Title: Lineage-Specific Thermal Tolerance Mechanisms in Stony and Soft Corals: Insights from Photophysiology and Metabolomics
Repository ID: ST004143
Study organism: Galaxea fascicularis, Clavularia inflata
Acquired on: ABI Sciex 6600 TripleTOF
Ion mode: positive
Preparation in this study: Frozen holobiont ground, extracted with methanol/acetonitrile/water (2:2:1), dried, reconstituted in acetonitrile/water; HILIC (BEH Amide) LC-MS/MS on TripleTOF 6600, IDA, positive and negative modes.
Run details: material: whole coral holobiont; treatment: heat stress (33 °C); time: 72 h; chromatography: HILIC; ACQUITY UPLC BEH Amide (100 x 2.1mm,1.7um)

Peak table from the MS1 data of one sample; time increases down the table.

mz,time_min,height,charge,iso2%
719.602,2.17,3.4e6,-,-
910.642,2.17,3.0e6,1,-
826.593,2.19,7.7e6,1,-
830.589,2.19,5.8e6,1,-
74.287,2.19,1.8e6,-,-
206.154,2.19,1.5e6,-,-
198.124,2.19,1.5e6,-,-
799.566,2.19,9.9e5,-,-
833.571,2.20,1.2e7,-,-
359.266,2.20,8.3e6,1,-
831.555,2.20,5.1e6,-,-
774.561,2.20,4.4e6,1,-
750.569,2.20,4.0e6,1,-
155.082,2.20,2.9e6,-,-
460.342,2.20,2.4e6,-,-
380.279,2.20,1.7e6,-,-
333.214,2.20,1.1e6,-,-
127.073,2.20,9.1e5,-,-
191.154,2.20,9.0e5,-,-
78.063,2.20,8.5e5,-,-
178.134,2.20,8.2e5,-,-
147.067,2.20,8.1e5,-,-
718.598,2.21,7.4e6,-,-
939.547,2.21,5.3e6,1,41
174.022,2.21,4.3e6,-,-
297.185,2.21,4.0e6,-,-
754.601,2.21,3.2e6,1,-
840.646,2.21,1.8e6,-,-
725.555,2.21,1.6e6,-,-
299.201,2.21,1.3e6,-,-
740.587,2.21,1.3e6,1,-
576.390,2.21,1.2e6,-,-
304.300,2.22,5.4e6,-,-
784.616,2.22,4.6e6,-,-
748.549,2.22,1.9e6,-,-
721.617,2.22,1.7e6,-,-
735.632,2.22,1.3e6,-,-
738.568,2.22,1.3e6,-,-
955.543,2.23,9.9e6,1,43
690.566,2.23,9.8e6,1,-
714.567,2.23,7.5e6,1,-
130.159,2.23,2.8e6,-,-
698.620,2.23,2.0e6,-,-
736.643,2.23,1.8e6,1,-
140.082,2.23,1.4e6,-,-
75.397,2.23,1.2e6,-,-
646.505,2.23,1.2e6,-,-
213.087,2.23,9.7e5,-,-
707.601,2.24,6.3e6,-,-
226.107,2.24,3.9e6,-,-
607.182,2.24,3.3e6,1,-
584.562,2.24,2.3e6,-,-
429.420,2.24,2.1e6,-,-
72.730,2.24,2.0e6,-,-
75.844,2.24,2.0e6,-,-
722.537,2.24,1.7e6,-,-
712.637,2.24,1.4e6,-,-
798.563,2.24,1.3e6,-,-
75.621,2.24,1.3e6,-,-
136.112,2.24,9.7e5,-,-
77.402,2.24,8.8e5,-,-
756.584,2.25,8.3e6,-,-
728.583,2.25,7.4e6,-,-
954.682,2.25,4.7e6,1,-
774.628,2.25,1.3e6,-,-
764.602,2.25,1.2e6,-,-
805.552,2.25,1.2e6,-,-
75.956,2.25,1.1e6,-,-
676.551,2.26,1.2e7,1,-
695.601,2.26,8.4e6,-,-
648.520,2.26,8.1e6,1,-
732.577,2.26,6.1e6,1,-
89.068,2.26,5.8e6,-,-
709.617,2.26,4.3e6,-,-
701.555,2.26,4.1e6,-,-
710.534,2.26,3.6e6,1,-
194.081,2.26,3.2e6,-,-
74.287,2.26,3.1e6,-,-
724.553,2.26,2.7e6,-,-
671.592,2.26,1.8e6,-,-
130.061,2.26,8.2e5,-,-
730.561,2.27,7.9e6,1,-
662.535,2.27,5.9e6,1,-
734.595,2.27,4.0e6,-,-
686.536,2.27,3.3e6,1,-
696.519,2.27,3.0e6,1,-
688.491,2.27,2.1e6,-,-
764.638,2.27,1.9e6,-,-
800.504,2.27,1.6e6,-,-
692.546,2.27,1.5e6,-,-
74.399,2.27,1.4e6,-,-
201.088,2.27,1.3e6,-,-
804.669,2.27,1.1e6,-,-
73.839,2.27,9.4e5,-,-
688.551,2.29,8.7e6,-,-
712.551,2.29,8.0e6,1,-
684.606,2.29,6.6e6,1,-
708.519,2.29,2.3e6,1,-
200.053,2.29,2.3e6,-,-
446.327,2.29,1.6e6,-,-
548.394,2.29,1.6e6,-,-
656.574,2.30,1.1e7,1,-
72.730,2.30,4.5e6,-,-
256.300,2.30,4.1e6,-,-
230.248,2.30,2.3e6,-,-
634.504,2.30,1.9e6,-,-
182.190,2.30,1.7e6,-,-
167.048,2.30,1.7e6,-,-
129.066,2.30,1.6e6,-,-
666.605,2.30,9.9e5,-,-
670.589,2.31,8.0e6,-,-
706.561,2.31,6.0e6,1,-
708.576,2.31,5.8e6,1,-
684.520,2.31,4.8e6,1,-
710.592,2.31,4.6e6,1,-
84.285,2.31,3.0e6,-,-
660.521,2.31,2.5e6,1,-
712.604,2.31,2.2e6,-,-
672.520,2.31,2.1e6,-,-
316.321,2.31,2.1e6,-,-
620.487,2.31,2.1e6,-,-
150.055,2.31,2.0e6,-,-
72.841,2.31,2.0e6,-,-
546.379,2.31,1.5e6,-,-
854.560,2.31,1.4e6,-,-
739.628,2.31,1.3e6,-,-
98.975,2.31,1.2e6,-,-
654.604,2.31,9.9e5,-,-
127.073,2.31,8.8e5,-,-
96.954,2.32,5.7e6,-,-
97.179,2.32,5.2e6,-,-
888.597,2.32,4.6e6,-,-
88.625,2.32,4.6e6,-,-
97.067,2.32,4.1e6,-,-
894.584,2.32,2.5e6,-,-
643.561,2.32,2.0e6,-,-
138.066,2.32,1.7e6,-,-
159.067,2.32,1.4e6,-,-
72.282,2.32,1.2e6,-,-
88.076,2.32,1.1e6,-,-
99.081,2.32,1.0e6,-,-
622.505,2.33,7.7e6,-,-
776.641,2.33,6.5e6,-,-
682.562,2.33,6.4e6,-,-
684.573,2.33,5.1e6,1,-
284.295,2.33,4.1e6,-,-
822.635,2.33,3.4e6,-,-
72.506,2.33,1.9e6,-,-
775.597,2.33,1.9e6,-,-
190.109,2.33,1.3e6,-,-
759.636,2.33,1.1e6,-,-
144.982,2.33,9.0e5,-,-
810.637,2.34,1.1e7,1,-
628.541,2.34,9.9e6,-,-
830.565,2.34,5.1e6,1,-
330.336,2.34,4.6e6,-,-
429.420,2.34,4.3e6,-,-
824.652,2.34,4.1e6,1,-
522.379,2.34,2.4e6,-,-
828.552,2.34,2.3e6,-,-
858.587,2.34,2.0e6,-,-
70.949,2.34,2.0e6,-,-
778.652,2.34,1.4e6,-,-
71.284,2.34,1.4e6,-,-
761.651,2.34,1.2e6,-,-
626.570,2.34,1.2e6,-,-
498.379,2.34,1.2e6,-,-
763.629,2.34,1.1e6,-,-
178.109,2.34,9.5e5,-,-
836.613,2.35,9.5e6,1,-
86.956,2.35,6.9e6,-,-
88.512,2.35,6.8e6,-,-
764.559,2.35,5.2e6,1,-
88.737,2.35,5.0e6,-,-
675.538,2.35,4.4e6,-,-
838.625,2.35,4.2e6,1,-
88.290,2.35,2.5e6,-,-
90.067,2.35,2.4e6,-,-
392.292,2.35,2.0e6,-,-
312.326,2.35,1.6e6,-,-
90.179,2.35,1.4e6,-,-
71.060,2.35,9.3e5,-,-
826.619,2.36,9.1e6,1,-
85.399,2.36,8.8e6,-,-
656.545,2.36,6.1e6,1,-
500.395,2.36,4.6e6,-,-
750.540,2.36,4.2e6,1,-
87.068,2.36,4.0e6,-,-
805.591,2.36,2.6e6,-,-
905.595,2.36,2.6e6,-,-
611.540,2.36,2.6e6,-,-
89.619,2.36,2.3e6,-,-
314.341,2.36,2.1e6,-,-
89.843,2.36,1.3e6,-,-
199.157,2.36,1.3e6,-,-
780.591,2.37,1.2e7,1,-
808.623,2.37,7.9e6,1,-
815.627,2.37,2.7e6,-,-
125.000,2.37,1.7e6,-,-
158.071,2.37,1.0e6,-,-
